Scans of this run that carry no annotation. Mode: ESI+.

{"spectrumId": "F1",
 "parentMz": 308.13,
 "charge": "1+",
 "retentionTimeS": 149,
 "MZ": [194.045, 219.117, 236.090, 245.077, 246.083, 247.075, 248.076, 261.112, 262.084, 263.094, 264.139, 265.150, 272.049, 273.081, 280.222, 289.051, 290.146, 291.085],
 "intensity": [5, 5, 6, 7, 15, 7, 11, 5, 18, 15, 23, 5, 17, 8, 10, 31, 100, 29]}

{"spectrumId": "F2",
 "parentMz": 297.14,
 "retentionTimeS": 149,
 "MZ": [122.037, 225.063, 233.036, 235.071, 236.069, 237.124, 238.213, 241.066, 251.108, 252.054, 253.060, 261.169, 262.085, 269.027, 278.126, 279.036, 280.083],
 "intensity": [4, 4, 5, 9, 5, 8, 8, 5, 16, 10, 15, 9, 8, 8, 18, 100, 20]}

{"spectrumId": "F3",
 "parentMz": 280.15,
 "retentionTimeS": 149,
 "MZ": [150.014, 190.104, 192.155, 194.088, 206.072, 216.080, 218.124, 220.180, 221.079, 234.071, 235.174, 236.102, 237.123, 244.216, 248.190, 252.126, 262.060, 263.064],
 "intensity": [7, 5, 5, 11, 6, 5, 11, 19, 8, 23, 5, 31, 7, 8, 4, 5, 100, 26]}

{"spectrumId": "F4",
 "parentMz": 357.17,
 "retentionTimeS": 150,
 "MZ": [156.029, 223.098, 224.111, 225.135, 239.229, 254.121, 255.199, 268.125, 286.207, 293.149, 298.108, 311.165, 313.155, 320.975, 338.164, 339.086, 340.040],
 "intensity": [5, 5, 6, 11, 5, 100, 8, 9, 10, 4, 12, 7, 11, 5, 9, 65, 14]}

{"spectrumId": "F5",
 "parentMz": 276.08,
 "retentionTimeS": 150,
 "MZ": [202.024, 204.948, 214.203, 215.107, 216.122, 217.030, 230.077, 231.069, 232.072, 233.113, 234.073, 240.102, 244.000, 247.185, 248.009, 257.060, 258.055, 259.117],
 "intensity": [11, 11, 6, 5, 19, 7, 25, 9, 21, 6, 6, 14, 7, 5, 11, 19, 100, 21]}

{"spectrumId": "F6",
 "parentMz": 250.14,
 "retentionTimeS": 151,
 "MZ": [164.103, 188.990, 190.035, 191.031, 204.106, 205.056, 206.003, 206.928, 214.126, 232.018, 233.160],
 "intensity": [5, 5, 8, 4, 16, 5, 13, 6, 7, 100, 19]}

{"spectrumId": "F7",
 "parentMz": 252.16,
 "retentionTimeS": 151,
 "MZ": [166.021, 176.017, 176.970, 178.122, 190.201, 192.047, 193.015, 194.091, 206.072, 207.029, 207.978, 209.005, 216.084, 224.000, 234.063, 235.110],
 "intensity": [9, 9, 16, 4, 6, 10, 8, 6, 25, 9, 19, 5, 11, 9, 100, 24]}

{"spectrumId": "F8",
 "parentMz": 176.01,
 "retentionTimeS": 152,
 "MZ": [115.005, 116.016, 128.098, 129.961, 131.075, 132.010, 133.119, 134.013, 144.158, 144.995, 146.884, 147.991, 157.022, 157.944, 159.160, 167.019, 176.012],
 "intensity": [5, 10, 14, 20, 6, 12, 10, 17, 9, 5, 6, 39, 4, 100, 31, 22, 43]}

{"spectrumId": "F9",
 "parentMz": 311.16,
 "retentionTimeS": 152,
 "MZ": [237.153, 247.199, 249.123, 250.086, 251.113, 252.199, 265.169, 266.115, 267.110, 275.138, 279.188, 283.112, 293.155, 294.070],
 "intensity": [6, 4, 13, 8, 9, 4, 16, 4, 18, 11, 5, 5, 100, 21]}

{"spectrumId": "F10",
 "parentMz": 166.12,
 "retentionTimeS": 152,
 "MZ": [91.008, 107.001, 121.046, 122.140, 124.060, 124.970, 130.983, 138.022, 147.996, 148.951, 157.020],
 "intensity": [6, 6, 11, 5, 14, 4, 15, 20, 60, 100, 5]}

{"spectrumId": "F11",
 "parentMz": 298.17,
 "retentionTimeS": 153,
 "MZ": [233.972, 236.165, 238.158, 239.113, 252.091, 253.088, 254.130, 255.053, 262.080, 263.180, 270.188, 279.108, 280.160, 281.076, 288.733],
 "intensity": [5, 7, 10, 7, 11, 8, 16, 5, 13, 5, 7, 13, 100, 16, 4]}

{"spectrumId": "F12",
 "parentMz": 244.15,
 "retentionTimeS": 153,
 "MZ": [142.093, 184.066, 198.025, 200.050, 202.178, 208.093, 216.116, 226.065, 227.065, 234.869],
 "intensity": [6, 32, 18, 9, 12, 15, 9, 100, 13, 7]}

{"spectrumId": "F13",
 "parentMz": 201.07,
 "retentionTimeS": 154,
 "MZ": [127.025, 128.962, 140.981, 142.067, 155.084, 156.023, 167.969, 172.977, 182.978, 184.119, 186.013, 191.879],
 "intensity": [7, 5, 9, 24, 24, 5, 14, 6, 46, 32, 100, 5]}

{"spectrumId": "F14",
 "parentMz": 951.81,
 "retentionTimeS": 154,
 "MZ": [318.200, 415.211, 508.301, 530.975, 540.022, 577.176, 645.179, 703.121, 737.958, 746.980, 757.598, 804.779, 870.521, 889.208, 907.038, 923.083, 933.119, 933.946],
 "intensity": [25, 36, 56, 32, 27, 33, 26, 63, 49, 47, 27, 39, 47, 76, 67, 34, 100, 29]}

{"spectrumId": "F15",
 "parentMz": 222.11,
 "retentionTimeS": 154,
 "MZ": [88.055, 130.054, 144.061, 147.999, 162.046, 163.108, 164.068, 166.065, 176.203, 177.024, 178.109, 179.929, 194.111, 203.076, 204.088, 205.112, 207.072, 212.752],
 "intensity": [5, 5, 4, 16, 10, 5, 6, 5, 10, 5, 13, 8, 11, 6, 100, 10, 10, 10]}

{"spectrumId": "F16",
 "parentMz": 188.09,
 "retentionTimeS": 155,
 "MZ": [73.917, 83.901, 124.121, 126.048, 127.977, 129.039, 132.126, 138.024, 142.107, 142.999, 145.975, 152.082, 156.092, 159.996, 165.060, 170.022, 170.976, 179.114],
 "intensity": [9, 5, 6, 19, 13, 9, 6, 5, 30, 7, 20, 8, 19, 10, 5, 100, 10, 13]}

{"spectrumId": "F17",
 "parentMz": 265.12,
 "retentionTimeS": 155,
 "MZ": [178.154, 179.080, 191.106, 203.123, 205.032, 206.066, 219.143, 220.103, 221.180, 222.066, 229.099, 237.185, 247.082, 248.216, 255.912],
 "intensity": [4, 4, 8, 8, 7, 5, 22, 7, 23, 5, 9, 9, 100, 22, 7]}

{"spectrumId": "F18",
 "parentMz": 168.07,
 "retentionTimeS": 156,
 "MZ": [83.880, 97.995, 109.020, 110.127, 111.984, 122.088, 124.081, 125.050, 125.944, 133.013, 138.090, 138.988, 139.969, 149.963, 150.986, 158.923],
 "intensity": [4, 5, 4, 7, 7, 4, 6, 9, 100, 6, 5, 5, 16, 66, 10, 5]}

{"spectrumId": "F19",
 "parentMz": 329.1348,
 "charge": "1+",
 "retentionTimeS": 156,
 "MZ": [267.124, 268.202, 269.164, 270.129, 283.029, 284.182, 285.090, 292.016, 293.056, 294.048, 301.135, 310.212, 311.054, 312.077],
 "intensity": [9, 5, 7, 4, 10, 8, 16, 4, 12, 5, 4, 13, 100, 18]}

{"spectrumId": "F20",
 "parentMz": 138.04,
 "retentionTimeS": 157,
 "MZ": [69.895, 82.030, 95.042, 95.867, 97.055, 108.949, 109.958, 111.044, 120.034, 129.061],
 "intensity": [8, 22, 7, 78, 21, 5, 64, 45, 100, 5]}

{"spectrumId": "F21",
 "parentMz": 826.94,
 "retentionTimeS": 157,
 "MZ": [468.911, 489.050, 506.056, 551.232, 607.477, 608.297, 620.323, 634.334, 724.213, 760.984, 782.088, 783.192, 790.332, 790.951, 808.187, 808.941, 809.839, 816.995],
 "intensity": [10, 13, 11, 14, 12, 12, 13, 19, 13, 11, 33, 13, 15, 12, 100, 92, 10, 11]}

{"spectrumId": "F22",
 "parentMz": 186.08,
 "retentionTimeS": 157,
 "MZ": [99.961, 125.992, 127.006, 128.111, 140.009, 142.025, 143.928, 167.989, 168.954, 176.827],
 "intensity": [5, 21, 6, 4, 7, 9, 21, 100, 6, 4]}

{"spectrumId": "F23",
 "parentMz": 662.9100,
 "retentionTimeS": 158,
 "MZ": [502.474, 562.070, 567.758, 572.115, 584.125, 589.598, 599.190, 600.420, 601.139, 603.122, 617.056, 618.189, 619.459, 626.085, 626.923, 644.176, 645.074, 653.681],
 "intensity": [7, 9, 13, 8, 8, 10, 12, 7, 10, 7, 9, 18, 14, 27, 16, 100, 68, 13]}

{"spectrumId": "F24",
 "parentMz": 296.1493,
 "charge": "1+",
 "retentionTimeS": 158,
 "MZ": [166.105, 192.242, 194.051, 206.011, 222.120, 234.142, 235.106, 236.051, 236.996, 250.197, 251.054, 252.156, 260.111, 268.148, 277.090, 278.104, 279.071],
 "intensity": [4, 4, 5, 4, 4, 9, 5, 13, 5, 17, 7, 18, 11, 5, 14, 100, 26]}

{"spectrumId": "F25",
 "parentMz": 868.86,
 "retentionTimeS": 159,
 "MZ": [314.090, 484.420, 493.348, 513.190, 571.151, 577.841, 578.506, 625.396, 763.229, 778.184, 788.116, 788.989, 793.890, 825.161, 849.667, 850.170, 850.963, 851.584],
 "intensity": [16, 15, 14, 21, 15, 15, 13, 20, 23, 14, 40, 13, 30, 21, 23, 100, 28, 15]}

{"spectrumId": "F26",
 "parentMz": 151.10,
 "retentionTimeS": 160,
 "MZ": [88.887, 106.923, 109.015, 109.986, 132.955],
 "intensity": [100, 14, 6, 22, 77]}

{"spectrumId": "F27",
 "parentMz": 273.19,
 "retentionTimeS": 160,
 "MZ": [95.132, 154.040, 172.032, 212.971, 214.059, 227.056, 227.999, 229.045, 237.114, 245.090, 255.069, 256.047, 263.870],
 "intensity": [4, 10, 58, 8, 43, 11, 6, 10, 9, 6, 100, 15, 5]}

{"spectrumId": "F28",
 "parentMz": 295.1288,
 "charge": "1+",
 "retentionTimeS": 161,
 "MZ": [206.017, 206.919, 233.130, 234.129, 235.124, 236.116, 237.292, 249.126, 250.160, 251.047, 252.069, 259.167, 260.143, 267.027, 276.099, 277.034, 278.147],
 "intensity": [4, 4, 13, 10, 7, 7, 5, 16, 14, 21, 5, 10, 5, 8, 17, 100, 30]}

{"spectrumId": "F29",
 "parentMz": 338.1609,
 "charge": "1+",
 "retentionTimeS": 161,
 "MZ": [220.233, 250.272, 274.180, 276.166, 278.014, 279.023, 292.123, 293.126, 294.139, 302.173, 302.964, 320.134, 321.152, 338.160],
 "intensity": [4, 5, 5, 9, 4, 5, 12, 7, 23, 11, 5, 100, 35, 8]}

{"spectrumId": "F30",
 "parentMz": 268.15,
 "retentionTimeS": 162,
 "MZ": [190.127, 194.016, 206.210, 208.060, 222.105, 224.142, 232.013, 240.103, 250.093, 251.002],
 "intensity": [4, 7, 7, 19, 20, 8, 11, 6, 100, 12]}

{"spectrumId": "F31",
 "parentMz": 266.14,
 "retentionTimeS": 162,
 "MZ": [151.998, 192.041, 204.106, 205.996, 207.974, 220.126, 221.010, 222.088, 223.959, 230.121, 230.996, 238.170, 248.020, 249.020],
 "intensity": [4, 6, 6, 16, 6, 21, 5, 17, 4, 8, 4, 7, 100, 19]}

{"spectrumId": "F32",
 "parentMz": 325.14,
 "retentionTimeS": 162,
 "MZ": [261.048, 263.084, 265.095, 268.064, 269.096, 279.081, 280.059, 281.090, 289.121, 297.009, 306.994, 308.088],
 "intensity": [5, 11, 6, 29, 24, 20, 6, 19, 10, 6, 100, 22]}

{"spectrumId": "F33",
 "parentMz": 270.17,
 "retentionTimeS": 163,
 "MZ": [156.093, 206.060, 210.135, 212.089, 224.097, 226.138, 234.189, 238.036, 252.076, 253.196, 260.899],
 "intensity": [6, 5, 13, 5, 16, 7, 9, 5, 100, 16, 4]}

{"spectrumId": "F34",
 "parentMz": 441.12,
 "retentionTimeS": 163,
 "MZ": [379.251, 380.075, 381.118, 395.048, 396.201, 397.182, 405.124, 413.100, 422.210, 423.059, 424.147],
 "intensity": [9, 6, 6, 6, 6, 14, 14, 4, 21, 100, 22]}

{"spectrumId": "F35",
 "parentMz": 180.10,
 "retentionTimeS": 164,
 "MZ": [98.013, 110.081, 112.071, 121.030, 122.063, 133.954, 135.127, 136.059, 137.089, 137.993, 151.960, 161.986, 163.168, 170.932],
 "intensity": [5, 5, 5, 7, 16, 5, 7, 9, 11, 20, 20, 100, 12, 5]}

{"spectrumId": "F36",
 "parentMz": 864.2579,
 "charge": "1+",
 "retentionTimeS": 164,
 "MZ": [523.336, 550.251, 581.295, 612.311, 633.644, 642.724, 686.585, 714.536, 718.284, 782.698, 792.131, 798.955, 820.094, 828.147, 845.026, 845.762, 846.284, 847.281],
 "intensity": [45, 39, 37, 59, 32, 49, 42, 54, 44, 32, 40, 50, 93, 56, 35, 54, 100, 68]}

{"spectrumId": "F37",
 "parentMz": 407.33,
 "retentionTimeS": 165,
 "MZ": [344.070, 345.251, 346.229, 347.167, 361.079, 362.145, 363.148, 364.194, 371.106, 372.213, 389.103, 390.163, 391.243],
 "intensity": [8, 10, 5, 9, 12, 12, 11, 14, 9, 15, 100, 53, 5]}

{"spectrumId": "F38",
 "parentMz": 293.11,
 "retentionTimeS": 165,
 "MZ": [204.060, 206.181, 229.097, 231.053, 232.051, 233.033, 234.010, 234.947, 245.993, 247.103, 248.125, 249.103, 249.955, 257.019, 265.135, 274.103, 275.090, 276.139],
 "intensity": [5, 5, 5, 13, 11, 12, 7, 5, 9, 15, 15, 28, 7, 11, 5, 35, 100, 25]}

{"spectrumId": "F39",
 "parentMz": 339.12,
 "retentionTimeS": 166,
 "MZ": [276.107, 277.011, 279.028, 280.124, 293.053, 294.199, 295.129, 295.965, 303.030, 311.193, 320.123, 321.099, 321.978],
 "intensity": [6, 7, 7, 5, 15, 8, 11, 4, 16, 5, 20, 100, 22]}

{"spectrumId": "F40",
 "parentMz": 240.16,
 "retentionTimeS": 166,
 "MZ": [137.995, 172.021, 178.086, 180.026, 181.033, 182.014, 194.011, 194.985, 195.999, 197.993, 204.044, 212.127, 222.033, 222.977],
 "intensity": [6, 5, 5, 14, 5, 6, 25, 6, 10, 5, 10, 8, 100, 15]}

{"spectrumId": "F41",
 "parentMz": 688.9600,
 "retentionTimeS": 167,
 "MZ": [362.151, 512.907, 517.048, 569.714, 608.382, 609.394, 625.917, 627.038, 639.062, 643.238, 644.304, 645.262, 653.150, 665.842, 669.999, 671.086, 671.938, 679.793],
 "intensity": [12, 11, 12, 13, 15, 14, 11, 13, 10, 10, 22, 19, 16, 12, 97, 100, 30, 18]}

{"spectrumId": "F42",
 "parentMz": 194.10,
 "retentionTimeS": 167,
 "MZ": [108.026, 112.052, 124.149, 134.006, 134.936, 135.962, 137.925, 147.994, 149.017, 150.086, 151.110, 151.984, 152.898, 158.823, 166.030, 176.018, 177.117, 179.081],
 "intensity": [7, 5, 7, 6, 22, 7, 14, 22, 17, 18, 5, 16, 15, 4, 18, 100, 33, 5]}

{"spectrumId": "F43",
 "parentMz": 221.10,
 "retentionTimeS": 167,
 "MZ": [161.013, 162.058, 162.978, 171.014, 175.022, 176.082, 176.985, 178.068, 179.015, 188.888, 190.084, 191.151, 192.043, 193.182, 202.061, 203.051, 204.072, 212.207],
 "intensity": [11, 6, 6, 7, 26, 14, 17, 11, 10, 13, 5, 5, 8, 13, 11, 100, 20, 7]}

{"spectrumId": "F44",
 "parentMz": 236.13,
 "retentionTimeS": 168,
 "MZ": [162.018, 173.968, 176.138, 178.063, 190.071, 190.961, 192.049, 193.187, 194.175, 200.047, 204.120, 207.989, 218.056, 219.145],
 "intensity": [6, 4, 13, 7, 18, 9, 17, 5, 7, 4, 7, 11, 100, 16]}

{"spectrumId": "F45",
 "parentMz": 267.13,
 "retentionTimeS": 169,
 "MZ": [205.173, 207.054, 208.184, 221.039, 223.084, 225.171, 231.002, 239.168, 249.005, 250.125],
 "intensity": [7, 6, 5, 16, 13, 4, 6, 9, 100, 14]}

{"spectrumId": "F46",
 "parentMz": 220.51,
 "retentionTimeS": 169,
 "MZ": [159.984, 161.155, 162.106, 166.040, 174.039, 174.973, 176.078, 177.018, 178.078, 179.123, 188.069, 188.935, 192.011, 193.085, 202.083, 203.026, 204.059, 210.888],
 "intensity": [7, 6, 6, 6, 27, 17, 36, 23, 15, 11, 7, 8, 18, 17, 100, 85, 16, 9]}

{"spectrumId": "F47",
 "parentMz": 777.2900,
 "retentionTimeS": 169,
 "MZ": [245.074, 368.191, 476.985, 509.287, 537.194, 539.808, 626.555, 629.036, 644.065, 647.470, 697.211, 713.174, 733.125, 740.611, 742.213, 758.463, 759.117, 760.182],
 "intensity": [9, 10, 10, 9, 15, 8, 9, 8, 8, 9, 18, 8, 19, 11, 11, 17, 100, 23]}

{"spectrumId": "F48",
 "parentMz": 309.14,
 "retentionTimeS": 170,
 "MZ": [246.081, 247.064, 248.071, 249.037, 263.053, 264.078, 265.066, 266.093, 272.996, 274.026, 290.161, 291.055, 291.988],
 "intensity": [5, 11, 5, 8, 12, 12, 16, 4, 11, 5, 17, 100, 18]}

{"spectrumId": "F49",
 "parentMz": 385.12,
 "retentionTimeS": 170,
 "MZ": [339.030, 340.158, 341.100, 349.088, 367.068, 368.040],
 "intensity": [11, 5, 19, 14, 100, 13]}

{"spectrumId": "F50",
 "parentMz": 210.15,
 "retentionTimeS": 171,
 "MZ": [96.132, 110.083, 149.992, 151.121, 152.131, 153.018, 164.025, 166.057, 168.098, 179.065, 182.019, 192.102, 193.148],
 "intensity": [4, 5, 33, 5, 6, 4, 23, 16, 9, 7, 13, 100, 24]}

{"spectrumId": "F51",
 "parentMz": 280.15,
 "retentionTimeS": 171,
 "MZ": [164.034, 194.052, 206.145, 216.137, 218.037, 220.075, 221.059, 222.085, 234.104, 235.051, 236.218, 244.045, 252.115, 262.116, 263.091, 271.282],
 "intensity": [20, 9, 4, 5, 14, 15, 5, 4, 24, 5, 14, 10, 8, 100, 20, 5]}

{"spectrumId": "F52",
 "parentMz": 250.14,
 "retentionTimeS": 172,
 "MZ": [169.070, 176.187, 189.058, 190.028, 201.027, 204.052, 205.039, 206.039, 222.149, 232.104, 233.026],
 "intensity": [4, 4, 4, 7, 16, 14, 5, 12, 12, 100, 11]}

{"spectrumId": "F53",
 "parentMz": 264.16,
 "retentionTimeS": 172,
 "MZ": [134.116, 161.962, 178.140, 189.999, 192.112, 199.923, 202.015, 204.049, 205.017, 218.074, 219.019, 220.088, 228.130, 231.994, 236.014, 246.055, 247.009, 254.867],
 "intensity": [7, 19, 5, 6, 7, 7, 14, 10, 5, 32, 8, 29, 15, 6, 7, 100, 16, 6]}

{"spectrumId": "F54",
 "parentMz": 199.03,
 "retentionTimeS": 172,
 "MZ": [68.967, 80.997, 82.940, 94.948, 96.995, 99.945, 107.042, 111.070, 113.990, 121.075, 128.007, 153.109, 156.011, 157.041, 158.089, 163.098, 180.997, 182.044],
 "intensity": [11, 13, 23, 9, 22, 10, 17, 12, 11, 8, 11, 13, 11, 10, 27, 11, 100, 11]}

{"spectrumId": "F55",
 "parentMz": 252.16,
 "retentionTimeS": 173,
 "MZ": [135.970, 145.986, 166.180, 173.939, 180.060, 188.114, 190.153, 192.030, 206.036, 206.994, 208.029, 217.041, 224.046, 234.053, 235.184],
 "intensity": [46, 5, 5, 6, 8, 5, 4, 13, 13, 6, 13, 5, 9, 100, 13]}

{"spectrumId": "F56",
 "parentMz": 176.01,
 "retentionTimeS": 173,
 "MZ": [126.942, 129.906, 133.089, 133.903, 135.113, 140.028, 143.027, 143.963, 148.115, 157.920, 159.034, 167.097],
 "intensity": [18, 10, 5, 10, 4, 5, 7, 100, 23, 58, 26, 7]}

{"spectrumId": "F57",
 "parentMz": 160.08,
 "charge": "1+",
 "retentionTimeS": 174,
 "MZ": [100.035, 102.950, 113.959, 115.104, 115.884, 118.961, 128.140, 131.977, 141.972, 143.043],
 "intensity": [12, 8, 34, 8, 7, 7, 16, 100, 73, 17]}

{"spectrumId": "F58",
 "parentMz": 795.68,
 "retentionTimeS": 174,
 "MZ": [471.212, 493.165, 512.457, 521.303, 715.288, 716.530, 728.115, 733.255, 742.452, 743.758, 750.088, 751.402, 752.285, 764.772, 776.692, 777.198, 777.921, 778.968],
 "intensity": [12, 13, 12, 12, 27, 12, 14, 17, 13, 18, 12, 20, 18, 24, 25, 100, 36, 30]}

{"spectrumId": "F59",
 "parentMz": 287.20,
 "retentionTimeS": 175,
 "MZ": [126.010, 143.040, 144.021, 212.104, 213.040, 225.037, 226.106, 227.078, 241.112, 242.053, 243.214, 251.096, 259.086, 269.129, 270.037, 278.165],
 "intensity": [11, 7, 6, 7, 5, 7, 5, 11, 11, 5, 8, 14, 6, 100, 19, 4]}

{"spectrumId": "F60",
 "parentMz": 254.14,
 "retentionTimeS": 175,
 "MZ": [180.033, 191.965, 194.088, 195.199, 208.092, 209.136, 210.096, 223.027, 226.175, 235.094, 236.041, 237.039],
 "intensity": [7, 7, 13, 5, 14, 6, 9, 14, 7, 7, 100, 15]}

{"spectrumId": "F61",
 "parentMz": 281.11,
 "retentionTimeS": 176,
 "MZ": [164.025, 164.997, 219.146, 221.057, 222.048, 234.061, 235.093, 236.052, 237.043, 245.076, 262.141, 263.050, 264.074],
 "intensity": [31, 13, 9, 6, 4, 5, 10, 11, 13, 11, 17, 100, 12]}

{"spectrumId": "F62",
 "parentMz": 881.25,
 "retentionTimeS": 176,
 "MZ": [427.271, 495.079, 515.007, 549.228, 557.056, 627.952, 659.223, 706.582, 759.792, 784.299, 799.011, 825.644, 837.322, 845.346, 862.147, 863.266, 864.794, 869.970],
 "intensity": [8, 4, 5, 6, 6, 6, 4, 6, 5, 5, 5, 7, 12, 5, 100, 59, 5, 9]}

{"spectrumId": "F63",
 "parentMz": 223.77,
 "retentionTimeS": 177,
 "MZ": [161.191, 163.045, 164.061, 165.160, 177.034, 178.024, 179.026, 180.149, 181.126, 182.055, 192.121, 193.925, 195.012, 196.049, 204.989, 206.019, 207.005, 214.197],
 "intensity": [6, 12, 12, 7, 16, 16, 28, 17, 6, 6, 8, 5, 14, 9, 100, 94, 14, 5]}

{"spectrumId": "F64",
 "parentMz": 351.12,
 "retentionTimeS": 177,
 "MZ": [287.151, 288.076, 289.153, 291.064, 305.246, 306.154, 307.122, 308.148, 315.191, 323.109, 332.145, 333.015, 334.122],
 "intensity": [6, 5, 13, 8, 18, 11, 19, 4, 9, 6, 23, 100, 26]}

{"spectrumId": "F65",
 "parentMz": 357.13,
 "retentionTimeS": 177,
 "MZ": [254.243, 295.158, 296.135, 297.162, 311.134, 312.044, 313.166, 321.070, 338.170, 339.069, 340.110],
 "intensity": [6, 6, 8, 4, 15, 8, 12, 13, 15, 100, 26]}

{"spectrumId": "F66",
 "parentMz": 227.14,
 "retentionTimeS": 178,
 "MZ": [111.974, 157.013, 165.963, 166.944, 167.944, 169.081, 180.960, 182.107, 183.110, 185.171, 191.026, 194.995, 199.144, 209.077, 209.965],
 "intensity": [8, 5, 4, 9, 9, 5, 18, 6, 7, 7, 12, 6, 8, 100, 28]}

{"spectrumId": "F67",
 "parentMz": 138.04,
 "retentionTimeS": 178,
 "MZ": [69.093, 81.945, 82.917, 95.072, 95.913, 97.094, 108.956, 110.002, 110.995, 119.914, 121.004],
 "intensity": [11, 16, 4, 8, 99, 15, 7, 44, 36, 58, 100]}

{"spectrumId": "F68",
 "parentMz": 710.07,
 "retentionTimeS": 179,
 "MZ": [391.226, 426.122, 518.332, 526.537, 529.520, 534.181, 589.731, 635.130, 647.227, 647.974, 665.214, 665.864, 669.806, 673.186, 688.535, 691.214, 692.079, 693.032],
 "intensity": [6, 6, 6, 8, 9, 7, 8, 6, 9, 16, 21, 6, 5, 11, 7, 39, 100, 15]}

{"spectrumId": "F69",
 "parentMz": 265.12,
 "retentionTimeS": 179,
 "MZ": [102.024, 162.104, 203.066, 205.040, 219.095, 220.050, 221.106, 229.122, 237.302, 246.216, 247.085, 248.123],
 "intensity": [4, 5, 6, 9, 22, 8, 18, 7, 7, 5, 100, 24]}

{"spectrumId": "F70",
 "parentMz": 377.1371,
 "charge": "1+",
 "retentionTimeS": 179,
 "MZ": [272.152, 315.141, 316.182, 317.070, 330.240, 331.084, 332.170, 333.168, 334.027, 339.970, 341.055, 342.055, 358.101, 359.080, 360.113, 368.236],
 "intensity": [5, 7, 9, 9, 5, 17, 12, 21, 7, 4, 12, 6, 26, 100, 38, 7]}

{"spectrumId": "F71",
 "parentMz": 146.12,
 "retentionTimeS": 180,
 "MZ": [73.950, 86.024, 100.007, 118.009, 127.979, 128.884, 137.179],
 "intensity": [5, 8, 100, 11, 36, 30, 5]}

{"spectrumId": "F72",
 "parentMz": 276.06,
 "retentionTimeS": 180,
 "MZ": [190.015, 200.023, 212.049, 213.992, 215.200, 216.031, 217.176, 218.211, 230.054, 231.026, 232.152, 233.043, 240.110, 247.154, 248.175, 257.117, 258.101, 259.038],
 "intensity": [5, 5, 6, 10, 7, 14, 6, 6, 20, 12, 26, 8, 6, 7, 8, 23, 100, 14]}

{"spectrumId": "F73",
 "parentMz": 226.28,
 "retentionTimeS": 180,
 "MZ": [148.109, 162.178, 165.980, 180.005, 182.008, 184.161, 198.040, 208.023, 208.968, 216.956],
 "intensity": [5, 11, 19, 14, 5, 4, 6, 100, 17, 4]}

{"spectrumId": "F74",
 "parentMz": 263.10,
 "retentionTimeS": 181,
 "MZ": [132.002, 146.990, 147.973, 176.111, 200.183, 201.218, 202.167, 203.086, 204.046, 216.086, 217.095, 218.050, 219.158, 220.108, 235.139, 244.112, 245.066, 246.090],
 "intensity": [7, 11, 35, 18, 8, 8, 7, 11, 11, 8, 17, 32, 21, 10, 9, 23, 100, 50]}

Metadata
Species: Ircinia campana
Mass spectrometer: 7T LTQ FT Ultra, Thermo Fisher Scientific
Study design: Dissolved organic matter in reef seawater was profiled to test how sponge metabolism changes its composition. Seawater entering (inhalant) and exiting (exhalent) two Caribbean sponge species was compared with off reef seawater.
Material: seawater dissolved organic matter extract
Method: reverse phase LC, positive ESI, FT-ICR
Setting: near-shore hard bottom reef
Treatment: inhalant reef water
Title: MetaboLights MTBLS281 - GNPS Sponge exhalent seawater contains a unique chemical profile of dissolved organic matter
